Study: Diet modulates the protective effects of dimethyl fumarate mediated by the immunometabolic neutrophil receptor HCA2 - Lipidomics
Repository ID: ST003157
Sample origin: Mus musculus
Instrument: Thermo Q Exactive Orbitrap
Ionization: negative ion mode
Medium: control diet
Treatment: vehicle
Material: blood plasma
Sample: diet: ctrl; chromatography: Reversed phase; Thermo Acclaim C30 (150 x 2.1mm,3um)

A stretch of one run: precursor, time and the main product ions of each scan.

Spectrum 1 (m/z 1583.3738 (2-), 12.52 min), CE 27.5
2102.1172,276
1739.7062,258
1481.8896,460
1480.8706,999
552.4171,212
492.8596,182
448.2480,167
328.0637,185
306.0812,346
229.5522,141
218.9876,144

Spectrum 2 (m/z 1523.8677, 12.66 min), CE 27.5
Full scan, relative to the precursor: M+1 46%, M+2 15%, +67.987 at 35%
1455.8711,999
1454.8896,126
1148.7867,203
1147.7787,115
945.7067,165
328.0662,378
317.3734,91
307.0855,77
306.0830,678
257.9382,71
161.7719,87
158.0473,141
154.0523,100
113.0262,130

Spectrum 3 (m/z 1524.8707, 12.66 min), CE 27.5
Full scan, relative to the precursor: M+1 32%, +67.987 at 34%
1456.8789,999
1455.8938,150
1377.3707,149
1149.7821,230
1148.7906,165
767.5226,151
747.0243,131
351.3883,121
328.0654,260
306.0830,376
300.6757,133
174.7703,131
158.0471,145
156.9339,147

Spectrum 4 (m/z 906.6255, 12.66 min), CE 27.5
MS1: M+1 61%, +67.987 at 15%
327.2331,950
311.2953,999
289.0481,239
283.2417,378
168.0443,215
136.0552,219
115.8657,199
91.9770,934
85.9822,209

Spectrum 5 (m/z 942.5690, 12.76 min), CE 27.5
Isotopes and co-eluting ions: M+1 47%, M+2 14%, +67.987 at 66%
679.6271,62
461.1466,64
171.8467,53
112.9872,999
91.9771,241
78.0183,52

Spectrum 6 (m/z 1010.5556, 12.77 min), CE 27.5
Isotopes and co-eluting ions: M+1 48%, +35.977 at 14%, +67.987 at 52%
236.7443,115
185.9781,98
155.0413,84
136.9793,85
112.9871,999
91.9725,211

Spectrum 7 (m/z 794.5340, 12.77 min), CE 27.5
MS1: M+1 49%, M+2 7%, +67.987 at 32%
791.5898,36
726.5501,70
464.3103,93
458.4755,36
331.2651,121
283.2643,63
279.2581,19
279.2331,999
256.9059,31
193.2490,30
109.8660,28
91.9784,55
91.9725,74
71.0218,24

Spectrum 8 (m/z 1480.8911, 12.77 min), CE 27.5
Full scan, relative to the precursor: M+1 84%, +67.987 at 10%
1480.8718,694
1102.8057,592
981.0817,584
306.0833,999
221.8431,461
153.8154,558

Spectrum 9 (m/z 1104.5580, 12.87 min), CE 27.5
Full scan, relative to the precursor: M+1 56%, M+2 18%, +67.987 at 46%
929.0587,92
275.0007,79
180.9742,170
122.1062,74
112.9872,999
91.9758,430
79.8912,72
77.0232,70

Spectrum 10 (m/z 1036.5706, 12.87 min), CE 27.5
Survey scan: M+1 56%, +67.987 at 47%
939.5610,51
847.4626,40
226.2805,38
180.9746,67
112.9871,999
91.9767,358

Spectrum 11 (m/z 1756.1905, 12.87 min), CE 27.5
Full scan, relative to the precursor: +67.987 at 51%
1611.0830,999
990.9189,757
376.3650,672
302.9040,690
282.1211,690
275.2113,648
127.8829,483

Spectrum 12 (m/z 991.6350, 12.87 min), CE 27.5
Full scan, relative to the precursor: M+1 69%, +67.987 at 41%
795.6365,193
419.8383,60
194.1289,53
180.9739,60
139.8287,53
112.9872,999
91.9762,221
87.1041,46

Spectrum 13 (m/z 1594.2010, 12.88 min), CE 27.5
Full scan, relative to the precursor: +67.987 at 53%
1496.4144,336
990.1212,293
650.2717,282
370.6296,243
368.1250,253
354.7210,231
290.5313,259
283.2639,680
282.2531,276
281.2483,999
256.2340,247
255.2353,636
245.9770,237
232.5206,228

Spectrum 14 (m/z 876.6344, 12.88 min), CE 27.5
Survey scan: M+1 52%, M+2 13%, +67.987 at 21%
572.7408,85
492.3593,82
387.7368,79
339.2951,74
283.2632,78
281.2494,188
265.8916,70
91.9788,260
91.9724,382
89.0250,999
62.0008,62

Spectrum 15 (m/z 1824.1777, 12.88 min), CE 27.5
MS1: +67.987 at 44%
1722.3563,999
901.1038,810
519.0198,683
198.3339,491
198.3135,527
158.1203,414
137.2274,368

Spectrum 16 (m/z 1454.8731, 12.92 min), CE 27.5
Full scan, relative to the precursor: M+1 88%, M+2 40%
1454.8715,897
1384.1804,141
1157.0884,144
1147.7998,126
944.6915,141
657.1933,131
568.3234,136
342.2583,143
333.2039,140
306.0826,999
296.8893,119
176.9674,132
158.0465,140

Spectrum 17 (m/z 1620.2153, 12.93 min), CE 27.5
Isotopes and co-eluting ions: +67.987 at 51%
773.5909,204
772.5891,262
692.3971,26
657.6556,25
644.0030,26
508.3414,79
489.0969,25
378.1017,22
284.2672,72
283.2646,348
283.2354,43
282.2521,213
281.2489,999
168.0434,24

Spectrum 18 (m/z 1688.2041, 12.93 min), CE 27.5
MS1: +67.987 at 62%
940.6837,812
683.5668,688
602.0317,565
381.2409,497
307.6731,439
293.8457,438
285.9935,517
281.2499,999
263.7159,480
215.7890,415
194.3648,399
132.4207,361
127.3660,299
120.0370,381

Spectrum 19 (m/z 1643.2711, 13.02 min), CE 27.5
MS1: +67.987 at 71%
1188.6660,77
814.3678,74
796.6432,999
795.6403,979
772.5895,83
329.3578,51
283.2599,66
281.2487,143
168.0440,194

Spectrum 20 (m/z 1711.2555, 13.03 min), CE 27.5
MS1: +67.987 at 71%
1285.4014,214
795.6393,999
186.8539,110
152.1724,92
125.3714,96

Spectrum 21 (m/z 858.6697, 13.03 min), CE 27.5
798.6517,999
797.6511,125
534.3570,88
335.2969,91
309.2799,699
307.2650,96
281.2487,968
279.2332,255
255.2337,94
169.0479,140
168.0443,345
91.9793,207
91.9729,431
78.9595,190

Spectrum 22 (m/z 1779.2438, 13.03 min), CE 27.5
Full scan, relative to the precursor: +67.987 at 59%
1139.8312,553
795.6378,999
593.8045,418
549.3207,432
490.5101,396
266.9639,346
218.3123,293
196.6172,304
170.2104,350
153.9630,250
151.8263,294

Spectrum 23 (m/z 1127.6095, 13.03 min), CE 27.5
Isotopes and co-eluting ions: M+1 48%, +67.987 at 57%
570.7089,108
503.4894,121
248.9612,131
205.0598,98
180.9734,150
112.9871,999
91.9739,524

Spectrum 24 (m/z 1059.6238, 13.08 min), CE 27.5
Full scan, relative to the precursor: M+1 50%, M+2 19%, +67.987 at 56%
1008.7860,51
795.6418,59
262.9646,57
211.9748,43
180.9747,89
173.1096,48
112.9871,999
91.9779,125
91.9719,73

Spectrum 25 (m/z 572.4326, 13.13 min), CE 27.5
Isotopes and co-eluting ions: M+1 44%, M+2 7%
572.4324,999
343.9526,38
270.0151,37
233.1551,74
91.9780,97
56.0021,32
51.9493,32

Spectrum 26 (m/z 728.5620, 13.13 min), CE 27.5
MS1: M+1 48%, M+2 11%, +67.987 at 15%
675.7484,23
466.3303,82
448.3204,35
367.0882,23
331.7683,23
279.2330,999
121.9185,20
91.9794,37
91.9731,135

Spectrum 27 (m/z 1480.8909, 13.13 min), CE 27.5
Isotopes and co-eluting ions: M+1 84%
1480.8965,999
1173.8008,584
1037.6323,453
307.1114,386
306.0836,822

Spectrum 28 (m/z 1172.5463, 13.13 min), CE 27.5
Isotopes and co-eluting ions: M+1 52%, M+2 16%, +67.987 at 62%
255.8677,89
248.9623,142
203.7703,78
180.9744,179
112.9870,999
91.9781,204
91.9721,132
90.0773,78
85.9156,79

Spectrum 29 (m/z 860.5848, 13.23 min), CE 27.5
800.6122,191
617.6428,108
550.3544,138
327.2333,624
309.2721,391
308.2680,999
307.2636,970
285.2711,134
284.2687,354
283.2687,170
283.2441,327
280.2373,186
91.9771,378
91.9712,195

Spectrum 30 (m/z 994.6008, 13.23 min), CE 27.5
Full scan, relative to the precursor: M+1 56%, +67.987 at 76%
979.5022,83
774.5411,80
231.9097,57
112.9872,999
105.9070,58
91.9794,117
91.9740,261

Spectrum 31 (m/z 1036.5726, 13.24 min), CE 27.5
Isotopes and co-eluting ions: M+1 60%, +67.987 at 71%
772.9601,71
701.9157,68
439.7743,78
375.3831,64
112.9871,999
91.9737,230
77.0310,52

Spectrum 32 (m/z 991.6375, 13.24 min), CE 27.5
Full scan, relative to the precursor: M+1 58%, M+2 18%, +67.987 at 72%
795.6364,194
395.6800,88
112.9872,999
91.9771,292
91.9719,102

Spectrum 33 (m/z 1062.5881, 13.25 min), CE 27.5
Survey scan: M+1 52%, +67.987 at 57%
666.6950,70
390.2830,78
128.1373,54
112.9871,999
91.9740,348

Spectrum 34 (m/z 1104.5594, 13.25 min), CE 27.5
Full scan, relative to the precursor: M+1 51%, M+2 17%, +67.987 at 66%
1029.2839,111
462.1108,93
389.2003,85
314.1731,88
180.9750,150
152.9982,82
149.0883,87
147.8709,89
143.1842,88
112.9871,999
94.9744,77
91.9781,354
91.9716,170

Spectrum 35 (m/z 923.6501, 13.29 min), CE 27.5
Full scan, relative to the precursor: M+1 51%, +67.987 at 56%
795.6439,152
785.0730,86
575.7717,75
570.6522,80
405.9999,73
282.1179,79
112.9871,999
91.9780,197

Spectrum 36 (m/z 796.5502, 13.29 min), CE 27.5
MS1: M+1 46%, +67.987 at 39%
757.7428,43
728.5620,134
584.1934,41
466.3300,59
448.3228,44
361.7692,34
279.2332,999
279.2023,58
207.1812,33
168.0439,86
167.0810,39
107.0325,36
91.9763,137

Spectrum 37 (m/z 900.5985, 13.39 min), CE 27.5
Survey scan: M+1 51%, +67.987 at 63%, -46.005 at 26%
289.1725,106
194.9543,110
112.9873,999
91.9733,391

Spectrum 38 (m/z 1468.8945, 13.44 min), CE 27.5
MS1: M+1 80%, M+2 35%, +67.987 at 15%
1468.8810,707
816.7333,170
425.0940,195
306.0827,999
101.0255,146

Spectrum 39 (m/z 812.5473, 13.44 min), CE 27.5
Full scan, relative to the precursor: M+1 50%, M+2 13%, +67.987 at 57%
744.5548,80
686.5222,78
564.2881,85
389.2997,63
286.3431,76
283.2644,285
281.2490,999
189.1745,66
100.0625,62
91.9738,212

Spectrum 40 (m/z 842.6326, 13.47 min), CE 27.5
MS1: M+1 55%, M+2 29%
806.5489,320
761.3719,375
623.3565,276
610.7803,308
603.9988,246
464.1013,281
419.2314,261
305.2490,999
231.0716,240
156.0697,251
133.8867,275
91.9733,770

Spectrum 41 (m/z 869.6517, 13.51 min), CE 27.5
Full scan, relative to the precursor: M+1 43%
735.9822,127
691.9321,105
634.0140,95
465.7313,108
360.3002,193
359.2942,183
278.1559,88
198.8858,84
91.9782,191
91.9723,197
74.0109,90
61.9882,999

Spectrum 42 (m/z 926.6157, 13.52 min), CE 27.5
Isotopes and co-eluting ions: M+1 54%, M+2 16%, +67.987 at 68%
490.5540,121
448.3110,110
199.1279,109
183.1672,107
112.9872,999
91.9753,549
91.0679,112

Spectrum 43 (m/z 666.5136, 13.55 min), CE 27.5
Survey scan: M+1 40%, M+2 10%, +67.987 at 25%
395.2200,190
377.2088,190
310.8404,94
288.2925,452
241.2179,999
234.7486,104
163.8463,115
152.9970,410
91.9730,341
84.0810,90
78.9592,170
74.9233,90
66.0403,109
60.0695,98

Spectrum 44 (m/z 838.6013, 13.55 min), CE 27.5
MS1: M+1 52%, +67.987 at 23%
331.2640,999
319.0930,156
267.9042,149
217.2096,132
150.1506,122
110.0301,127
91.9737,494
66.8931,119

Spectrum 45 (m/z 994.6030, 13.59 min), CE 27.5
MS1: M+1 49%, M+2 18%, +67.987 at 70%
781.6075,89
623.2613,98
516.9340,100
401.3566,91
305.7062,82
260.0043,83
211.0498,91
112.9870,999
91.9754,369

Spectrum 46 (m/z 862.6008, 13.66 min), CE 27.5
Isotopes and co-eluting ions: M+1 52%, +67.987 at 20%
777.4854,168
634.5070,153
610.3661,136
552.3720,210
327.2328,999
303.2350,414
303.1060,150
283.2443,662
280.2376,172
171.0554,136
91.9759,795

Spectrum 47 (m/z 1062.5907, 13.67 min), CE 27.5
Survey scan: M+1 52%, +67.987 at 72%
802.3251,90
564.1889,97
279.8305,80
112.9871,999
97.9610,81
91.9752,472

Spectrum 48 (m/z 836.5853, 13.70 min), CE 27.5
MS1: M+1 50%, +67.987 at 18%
550.3521,68
532.3358,60
303.2334,999
259.2439,94
91.9741,192

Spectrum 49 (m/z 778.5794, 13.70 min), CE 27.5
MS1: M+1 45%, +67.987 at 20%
733.0474,178
466.3306,211
425.9332,180
329.2484,999
285.2585,457
151.0501,173
91.9742,744

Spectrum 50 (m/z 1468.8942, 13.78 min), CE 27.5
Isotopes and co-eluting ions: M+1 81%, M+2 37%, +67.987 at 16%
1468.8884,999
1161.8011,271
958.7258,128
796.6676,61
634.6141,137
306.0833,968
262.0940,102
218.0682,73
202.0733,66
158.0471,263
154.0520,91
143.0366,62
113.0263,82
101.0259,83

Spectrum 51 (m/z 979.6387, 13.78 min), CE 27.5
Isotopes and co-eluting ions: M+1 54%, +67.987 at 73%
890.0227,69
783.6384,178
586.1963,62
202.8496,56
130.0830,57
124.1219,55
112.9872,999
91.9755,347
70.0980,49

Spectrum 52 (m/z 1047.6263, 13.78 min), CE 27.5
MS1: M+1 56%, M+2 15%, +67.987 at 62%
504.6898,93
383.1031,89
233.1465,111
205.8497,94
202.9340,86
165.8310,87
112.9871,999
110.0498,85
105.8580,83
91.9780,303
91.9718,205

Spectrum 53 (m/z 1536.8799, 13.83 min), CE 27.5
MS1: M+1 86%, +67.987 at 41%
1468.8920,999
1161.8009,332
958.7222,111
336.6659,76
328.0653,363
306.0837,778
262.0926,111
162.6385,68
158.0471,126
143.0354,84

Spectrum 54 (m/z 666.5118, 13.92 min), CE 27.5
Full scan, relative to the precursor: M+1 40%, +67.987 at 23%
395.2182,79
377.2086,126
288.2939,331
241.2181,999
152.9976,393
91.9785,298
91.9720,227
78.9597,125

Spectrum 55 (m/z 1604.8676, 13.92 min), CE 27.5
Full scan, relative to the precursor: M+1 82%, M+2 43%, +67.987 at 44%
1468.8807,999
1161.7922,329
929.2773,185
659.5531,177
471.7629,170
420.6938,178
403.8035,159
328.0648,261
306.0841,553
248.4098,125
240.1027,125
187.5090,138
182.9412,121
149.9779,120

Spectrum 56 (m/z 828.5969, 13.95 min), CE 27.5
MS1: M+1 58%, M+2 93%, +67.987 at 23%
407.9388,265
327.2336,999
283.2434,788
253.9682,273
141.9054,232
91.9731,995
61.0809,215

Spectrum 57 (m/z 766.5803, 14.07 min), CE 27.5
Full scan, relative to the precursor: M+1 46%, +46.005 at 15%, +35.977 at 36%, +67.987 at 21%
480.3480,160
356.6757,84
303.2328,999
275.0753,72
91.9794,141
91.9738,328
81.0139,80

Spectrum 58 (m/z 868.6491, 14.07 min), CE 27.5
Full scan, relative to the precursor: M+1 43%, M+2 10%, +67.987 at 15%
581.9208,96
481.9844,95
331.2643,999
253.2067,105
190.9285,91
167.1487,86
166.1233,129
91.9767,342

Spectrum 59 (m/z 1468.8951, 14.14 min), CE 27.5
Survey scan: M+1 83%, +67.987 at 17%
1468.8787,792
1415.9154,370
1411.5752,450
1204.5592,374
896.6588,354
383.3577,318
306.0829,999
163.8302,289
119.9433,304

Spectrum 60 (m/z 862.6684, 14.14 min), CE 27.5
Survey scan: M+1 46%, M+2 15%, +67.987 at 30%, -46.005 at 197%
681.8054,261
361.0722,269
292.8079,229
133.8999,196
91.9755,999
89.0250,281

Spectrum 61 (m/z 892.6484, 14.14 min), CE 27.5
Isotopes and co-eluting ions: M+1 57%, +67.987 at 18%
832.6257,344
784.0953,254
610.2838,239
522.3950,373
327.2332,842
303.2336,999
283.2430,580
277.3143,245
124.9106,290
91.9789,525
91.9727,644
71.9995,224

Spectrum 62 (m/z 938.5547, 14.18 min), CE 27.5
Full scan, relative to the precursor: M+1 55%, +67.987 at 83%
802.5753,289
690.5813,135
505.9568,130
492.3481,190
474.3376,161
327.2330,999
283.2444,533
183.8436,124
181.9688,136
112.9873,175
98.0778,105
91.9778,419

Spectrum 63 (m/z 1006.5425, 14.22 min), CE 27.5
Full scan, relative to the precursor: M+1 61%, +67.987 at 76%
939.0756,163
866.8665,180
858.0169,174
821.0905,198
802.5771,279
655.9011,165
526.2957,166
516.8961,188
492.3450,386
415.1030,169
327.2329,999
283.2437,382
112.9871,360
91.9752,699

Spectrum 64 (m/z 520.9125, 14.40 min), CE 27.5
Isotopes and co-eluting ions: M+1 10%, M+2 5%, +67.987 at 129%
145.6990,451
109.2809,410
91.9745,999
71.1188,491
64.9485,418
60.8948,369
60.1525,441
57.5019,365

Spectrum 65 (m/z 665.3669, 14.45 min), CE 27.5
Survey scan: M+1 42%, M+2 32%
621.3767,943
619.3601,508
334.1103,320
198.7770,317
131.0713,305
91.9776,999

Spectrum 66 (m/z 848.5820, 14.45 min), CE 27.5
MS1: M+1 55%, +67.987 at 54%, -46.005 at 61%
780.5898,136
591.3044,64
466.3318,162
331.2646,999
282.2524,63
114.9474,55
91.9759,221
91.9707,50
72.9358,56

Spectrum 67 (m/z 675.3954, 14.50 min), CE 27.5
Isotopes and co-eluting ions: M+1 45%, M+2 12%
587.4095,264
585.3986,439
529.4628,875
422.2220,281
143.9393,226
91.9786,923
91.9722,999
63.0336,180
51.9338,183

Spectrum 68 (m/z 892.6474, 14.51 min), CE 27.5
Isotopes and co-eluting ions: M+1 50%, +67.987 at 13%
731.8518,291
400.9819,261
383.7695,248
327.2342,999
303.2332,216
283.2430,301
192.8192,214
148.0310,199
91.9734,669

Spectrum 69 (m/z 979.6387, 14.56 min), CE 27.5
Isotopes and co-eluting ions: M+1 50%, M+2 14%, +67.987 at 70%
855.5283,84
783.6407,156
734.8228,89
112.9872,999
91.9781,249
91.9719,156

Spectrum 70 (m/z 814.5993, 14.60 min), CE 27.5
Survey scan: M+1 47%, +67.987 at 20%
606.5872,62
544.9622,33
520.3537,29
480.4648,27
279.2330,999
91.9780,74
91.9720,41
89.0251,38
59.0138,43

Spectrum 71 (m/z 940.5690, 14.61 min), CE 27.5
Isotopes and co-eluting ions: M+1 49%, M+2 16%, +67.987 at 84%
866.1136,111
804.5931,367
701.1349,114
494.3621,257
458.6795,96
340.0692,112
327.2330,999
303.2334,291
283.2412,498
144.0507,84
119.0315,97
112.9869,203
93.0724,93
91.9740,483

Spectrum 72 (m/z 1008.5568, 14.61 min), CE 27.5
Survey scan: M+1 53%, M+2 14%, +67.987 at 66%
804.5931,708
528.4527,163
494.3629,185
327.2320,999
321.1277,176
303.2327,311
283.2440,558
275.0510,201
112.9871,561
91.9757,743

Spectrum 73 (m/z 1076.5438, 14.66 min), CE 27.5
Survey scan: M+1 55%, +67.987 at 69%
804.5914,717
792.1954,207
494.3643,237
373.7086,197
327.2336,815
283.2451,269
231.2643,177
183.1666,178
125.1518,179
112.9872,813
112.0287,195
91.9739,999
74.9539,172

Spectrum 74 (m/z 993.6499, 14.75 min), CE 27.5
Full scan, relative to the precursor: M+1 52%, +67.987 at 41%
797.6545,167
382.7061,11
240.9911,10
180.9741,36
168.0441,30
112.9871,999
91.9761,53

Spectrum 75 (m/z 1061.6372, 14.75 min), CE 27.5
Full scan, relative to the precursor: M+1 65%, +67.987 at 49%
797.6605,40
752.3593,22
575.0018,24
267.8883,18
257.7174,18
237.8262,20
206.0959,20
180.9741,65
112.9871,999
91.9783,34
91.9723,36
86.9492,15

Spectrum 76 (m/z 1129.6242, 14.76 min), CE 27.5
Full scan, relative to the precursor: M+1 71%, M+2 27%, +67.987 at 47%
968.6351,45
535.0945,51
446.1948,53
342.8203,41
318.2367,44
248.9604,183
180.9742,129
112.9872,999
91.9734,170

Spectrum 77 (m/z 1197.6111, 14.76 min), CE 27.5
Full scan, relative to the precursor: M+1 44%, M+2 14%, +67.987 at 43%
910.4314,170
498.1505,158
327.6978,150
324.0857,205
248.9616,322
146.0143,158
112.9870,999
91.9762,608

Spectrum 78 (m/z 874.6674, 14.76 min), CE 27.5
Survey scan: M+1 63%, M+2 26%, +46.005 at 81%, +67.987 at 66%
824.4889,67
797.6556,186
628.7931,59
567.5909,63
479.0179,62
467.3325,59
173.0262,57
168.0439,110
91.9748,267
78.9594,66
64.9163,45
61.9882,999

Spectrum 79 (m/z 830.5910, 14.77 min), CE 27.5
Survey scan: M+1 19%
790.3284,189
558.7402,271
472.2407,162
354.2407,191
283.2639,202
279.2322,999
122.8866,157
91.9734,541
67.8996,136

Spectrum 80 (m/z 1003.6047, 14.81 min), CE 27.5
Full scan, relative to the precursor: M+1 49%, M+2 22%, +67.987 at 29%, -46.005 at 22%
848.3531,146
613.3408,145
420.0135,147
373.0771,151
369.0513,145
190.9297,471
146.9394,999
102.9498,359
91.9784,273
91.9724,360
78.9595,362
69.8896,139

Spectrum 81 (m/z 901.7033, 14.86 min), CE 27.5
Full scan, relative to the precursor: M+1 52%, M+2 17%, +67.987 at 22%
797.6536,807
784.4926,87
319.6596,84
168.0445,260
116.9758,72
91.9790,146
91.9731,175
89.0250,999
83.9717,69

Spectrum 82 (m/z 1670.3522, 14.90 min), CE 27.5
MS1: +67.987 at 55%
1388.8007,22
1335.3408,19
846.1278,18
798.8110,23
798.6581,817
798.5069,29
797.8054,37
797.6553,999
797.5009,20
276.2913,14
199.2886,12
193.1903,11
189.0208,12
168.0441,124

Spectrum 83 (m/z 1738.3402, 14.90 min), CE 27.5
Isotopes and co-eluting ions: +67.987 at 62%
1231.3302,68
1007.6323,59
995.8145,60
798.6591,458
797.6541,999
544.0100,55
426.9956,63
368.0173,50
351.9199,57
253.4343,41
175.0213,47
168.0441,99
135.9751,32

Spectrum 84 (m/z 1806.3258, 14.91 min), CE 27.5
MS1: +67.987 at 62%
1232.0288,140
1167.5327,169
798.6616,508
797.6548,999
706.5002,120
548.1976,121
348.7838,100
205.0663,85
202.6740,78
198.6289,86
192.8573,80
180.9748,71
168.0441,124

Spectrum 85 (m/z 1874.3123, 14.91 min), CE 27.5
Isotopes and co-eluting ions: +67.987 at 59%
797.6519,999
613.9009,197
483.9609,188
477.4437,225
316.1584,185
299.8912,174
180.9747,190
155.8186,150

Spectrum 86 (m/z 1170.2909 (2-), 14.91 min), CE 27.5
2152.6458,999
1785.7855,943
1711.7532,922
1384.5518,961
1365.7445,853
1193.9172,772
852.1115,831
636.0931,883
436.3542,739
328.3691,576
195.1326,526
179.2941,480
168.0420,549

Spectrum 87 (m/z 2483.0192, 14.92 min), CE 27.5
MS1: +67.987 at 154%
1785.5623,147
1745.8535,158
1372.8971,124
1188.1543,129
1170.2952,147
798.6589,203
797.6536,999
407.6864,113

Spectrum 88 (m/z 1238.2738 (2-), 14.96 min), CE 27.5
944.7322,950
808.4219,999
800.4634,851
689.4644,785
543.5612,749
415.7803,683
366.8955,668
320.0912,675
252.4150,677
209.3387,573
186.3686,567
176.6049,503
175.3066,483

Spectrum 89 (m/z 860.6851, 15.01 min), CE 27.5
815.1891,22
800.6643,370
799.6609,34
798.6583,30
702.4594,24
508.3392,28
309.3165,34
309.2801,999
309.2425,24
283.2643,335
169.0477,30
168.0443,166
91.9752,96
78.9593,71

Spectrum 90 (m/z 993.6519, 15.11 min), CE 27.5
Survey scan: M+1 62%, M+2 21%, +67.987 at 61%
797.6495,126
366.3094,51
112.9871,999
91.9756,273

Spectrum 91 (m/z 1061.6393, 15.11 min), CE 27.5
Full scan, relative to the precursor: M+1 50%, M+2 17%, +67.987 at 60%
572.7545,73
180.9736,90
112.9873,999
107.0230,68
94.1025,62
91.9744,350
